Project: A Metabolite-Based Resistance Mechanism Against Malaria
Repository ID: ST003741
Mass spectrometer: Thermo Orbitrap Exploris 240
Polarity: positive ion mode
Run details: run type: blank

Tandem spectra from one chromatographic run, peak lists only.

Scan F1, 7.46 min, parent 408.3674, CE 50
62.7996; 100 / 97.3914; 85 / 247.6566; 80

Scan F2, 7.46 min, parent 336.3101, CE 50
50.3461; 73 / 63.2256; 76 / 95.1922; 81 / 99.4470; 68 / 99.4550; 69 / 109.7062; 100 /
297.0626; 77 / 309.7454; 82

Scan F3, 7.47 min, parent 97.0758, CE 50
41.3356; 7 / 97.0758; 100

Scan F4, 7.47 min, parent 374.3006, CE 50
67.2916; 100 / 108.4421; 86

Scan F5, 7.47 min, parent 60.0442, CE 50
42.0338; 1 / 43.0178; 35 / 60.0443; 100

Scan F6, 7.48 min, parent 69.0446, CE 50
40.0779; 10 / 42.8608; 10 / 45.2756; 11 / 57.1918; 10 / 69.0447; 100

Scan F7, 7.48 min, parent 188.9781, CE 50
47.7680; 99 / 88.4820; 97 / 124.4415; 100 / 150.9021; 100 / 169.3974; 95

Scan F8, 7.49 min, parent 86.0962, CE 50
53.6813; 20 / 86.0966; 100

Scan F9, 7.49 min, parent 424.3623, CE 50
65.5801; 71 / 71.3971; 68 / 79.4136; 73 / 89.0600; 71 / 90.6836; 67 / 123.0671; 70 /
208.0690; 100

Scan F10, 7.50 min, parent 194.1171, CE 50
58.0650; 38 / 107.0493; 21 / 135.0439; 100 / 172.9667; 6 / 194.1173; 55

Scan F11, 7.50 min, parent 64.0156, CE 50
53.6435; 100

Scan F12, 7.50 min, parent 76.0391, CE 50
76.0394; 100

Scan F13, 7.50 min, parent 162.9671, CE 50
51.0945; 100 / 86.4163; 88 / 117.4233; 99

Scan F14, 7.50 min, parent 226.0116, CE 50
61.5878; 86 / 93.2287; 100 / 94.8070; 87

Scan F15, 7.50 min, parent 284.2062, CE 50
63.4287; 89 / 97.6483; 100 / 151.0423; 93 / 155.0831; 92

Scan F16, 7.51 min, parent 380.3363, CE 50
52.0826; 74 / 89.0601; 79 / 315.8884; 79 / 364.3292; 100

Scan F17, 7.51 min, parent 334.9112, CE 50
50.8253; 88 / 54.5847; 78 / 68.5142; 81 / 73.5610; 78 / 161.3720; 87 / 168.1286; 100

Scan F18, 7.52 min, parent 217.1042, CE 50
50.8366; 69 / 51.0313; 92 / 68.8550; 71 / 136.6815; 79 / 194.5229; 82 / 217.1048; 100

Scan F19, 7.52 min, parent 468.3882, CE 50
82.7671; 88 / 89.0597; 91 / 232.8280; 100 / 413.5488; 90

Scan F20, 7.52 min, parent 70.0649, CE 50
41.3364; 23 / 70.0649; 100

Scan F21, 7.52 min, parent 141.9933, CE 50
40.9477; 28 / 97.0745; 100 / 118.9672; 48 / 125.0689; 40

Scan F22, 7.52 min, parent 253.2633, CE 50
85.0761; 33 / 100.0906; 28 / 187.9849; 24 / 253.2641; 100

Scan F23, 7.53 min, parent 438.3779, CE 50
65.6829; 77 / 89.0597; 100 / 184.8892; 65 / 327.5990; 68

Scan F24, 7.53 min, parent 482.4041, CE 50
89.0598; 97 / 133.0861; 100 / 161.9485; 77 / 248.1596; 84 / 276.2854; 88

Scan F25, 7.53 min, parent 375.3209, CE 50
54.9974; 88 / 73.2889; 85 / 90.0783; 88 / 94.8796; 96 / 100.2378; 100 / 130.5179; 84 /
187.2530; 93

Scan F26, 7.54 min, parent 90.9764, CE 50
166.1370; 79 / 183.4894; 100

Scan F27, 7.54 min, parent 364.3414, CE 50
51.6270; 89 / 52.2123; 88 / 57.8646; 84 / 67.1741; 94 / 74.6870; 99 / 80.9798; 91 /
82.5904; 100 / 89.3310; 85 / 167.9939; 100 / 298.6854; 95

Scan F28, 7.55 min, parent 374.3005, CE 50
80.8024; 93 / 109.6587; 79 / 110.7642; 85 / 119.7255; 100 / 120.1431; 89 / 151.2376; 85 /
239.4717; 82

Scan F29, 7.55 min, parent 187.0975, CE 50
118.9673; 62 / 119.9751; 100 / 124.0654; 28 / 141.0918; 19 / 141.9831; 19 / 142.9912; 25

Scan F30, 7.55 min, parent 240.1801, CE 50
52.2524; 90 / 64.0357; 85 / 77.9776; 92 / 128.3458; 86 / 193.0513; 100
